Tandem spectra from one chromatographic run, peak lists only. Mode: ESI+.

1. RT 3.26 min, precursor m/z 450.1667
 Product m/z     I(rel) %
-------------------------
    252.0033         31.4
    252.9661         12.0
    253.9900         97.5
    254.9453         15.0
    269.9868         33.0
    321.9563         10.0
    338.9781         37.4
    361.9751          8.3
    363.3060         18.2
    363.9741         87.4
    364.9910         12.7
    365.9254         20.3
    407.9672        100.0
    408.9615         19.9

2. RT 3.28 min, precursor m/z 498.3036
 Product m/z     I(rel) %
-------------------------
    254.8442          6.5
    255.0641          5.7
    256.0607          9.2
    299.9644         14.4
    317.9409         15.9
    318.9417         14.9
    319.3782         14.5
    319.7899         15.7
    320.3028         11.2
    321.7599          8.2
    391.0482          5.9
    393.0592         31.1
    435.1101        100.0
    436.0842         16.5

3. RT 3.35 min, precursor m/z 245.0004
 Product m/z     I(rel) %
-------------------------
    120.0726        100.0
    131.0303         14.4
    133.0906          9.5
    144.0802         33.8
    186.1718         50.2
    187.1733         12.4
    193.1780         10.8
    199.0957         13.6
    215.0461         45.3
    217.0901         96.7
    225.0675         37.5
    226.1726         20.0
    227.0796         33.1
    228.9709          8.9

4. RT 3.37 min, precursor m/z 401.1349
 Product m/z     I(rel) %
-------------------------
    133.0625        100.0
    145.0717         85.5
    147.0412         33.4
    162.9576         30.2
    177.0786         64.5
    195.1370         30.8
    207.0771         30.0
    251.1116         49.7
    295.1931         50.3
    313.1534         45.8
    314.0234         25.4
    339.1220         56.1
    357.1211         83.1
    383.1961         24.8

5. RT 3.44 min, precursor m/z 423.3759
 Product m/z     I(rel) %
-------------------------
    173.1783         40.4
    223.0982        100.0
    239.0153         45.1
    294.0234         42.1
    309.0361         35.2
    335.1183         38.4
    354.8559         35.7
    362.0435         42.4
    378.9623         59.2
    379.1677         68.7
    392.7410         73.7
    404.7321         32.2
    404.9146         52.4
    405.1687         90.8

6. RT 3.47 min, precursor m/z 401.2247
 Product m/z     I(rel) %
-------------------------
    133.0708        100.0
    145.0623         56.3
    147.1007         18.9
    163.1111         23.2
    177.0298         59.8
    189.0630         35.4
    195.0603         36.4
    207.1069         49.1
    214.9740         20.5
    239.0958         33.5
    251.1041         68.1
    295.0823         28.5
    313.0695         48.3
    357.1341         79.3

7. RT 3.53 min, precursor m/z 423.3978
 Product m/z     I(rel) %
-------------------------
    221.0208         93.3
    223.0927         81.4
    225.0823         58.5
    356.4284         36.6
    359.0205         30.0
    364.8973         30.3
    379.2191        100.0
    380.0690         31.9
    386.1273         32.6
    404.1855         55.7
    404.4909         42.9
    405.1942         68.4
    405.8388         43.8
    418.8284         31.6

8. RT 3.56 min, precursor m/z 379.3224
 Product m/z     I(rel) %
-------------------------
    171.1519        100.0
    195.1113         64.9
    210.0794         83.0
    251.2011         48.6
    253.1403         52.3
    276.1155         52.0
    278.9905         56.4
    309.1125         56.7
    318.9279         74.8
    331.9195         43.3
    334.0651         54.3
    360.0850         89.8
    360.9810         99.3
    361.3119         70.0

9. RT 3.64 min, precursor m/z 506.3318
 Product m/z     I(rel) %
-------------------------
    295.0692         13.6
    304.0447         69.0
    305.0119         24.4
    324.1584         19.7
    324.7946         18.7
    325.0184         25.2
    325.2120         12.2
    326.1570         15.6
    350.7238         15.2
    355.0637         15.5
    459.0375         16.4
    461.1229         27.2
    489.1938        100.0
    490.2372         13.1

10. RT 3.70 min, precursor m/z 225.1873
 Product m/z     I(rel) %
-------------------------
    119.1154         10.2
    123.0094         13.5
    153.0917         40.5
    179.0217          9.2
    181.0798         25.9
    182.1783         12.9
    201.0854         10.0
    205.0726        100.0
    205.9672         17.6
    207.1165         17.5
    207.9590         22.4
    208.8027         11.5
    222.8417          9.1
    223.0893         45.9

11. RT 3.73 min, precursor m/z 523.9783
 Product m/z     I(rel) %
-------------------------
    320.9998          4.1
    387.0204          4.4
    415.0444          6.6
    417.0893          9.4
    459.0833        100.0
    460.1087         22.7
    461.0939         76.5
    462.1035         17.2

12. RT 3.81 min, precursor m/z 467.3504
 Product m/z     I(rel) %
-------------------------
    317.0247         25.6
    318.1332         17.5
    320.8995         22.6
    361.1068         44.9
    369.0218         20.3
    375.4292         23.9
    379.1652         21.1
    402.0526         21.8
    405.1533         17.9
    423.2692        100.0
    423.9028         18.2
    433.1317         19.8
    448.1414         93.2
    449.0525         44.2

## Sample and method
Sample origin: Fungi
Instrument: amaZon X
Preparation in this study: Crude extracts of fungal strains in pure culture analysed by UPLC-ESI-MS/MS on an amaZon X ion trap.
This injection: method: UPLC-ESI-MS/MS, amaZon X; setting: root endosphere isolate; material: crude extract of pure fungal culture
Data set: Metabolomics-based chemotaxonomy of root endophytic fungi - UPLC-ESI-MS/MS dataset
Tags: Endophytes, Fungi
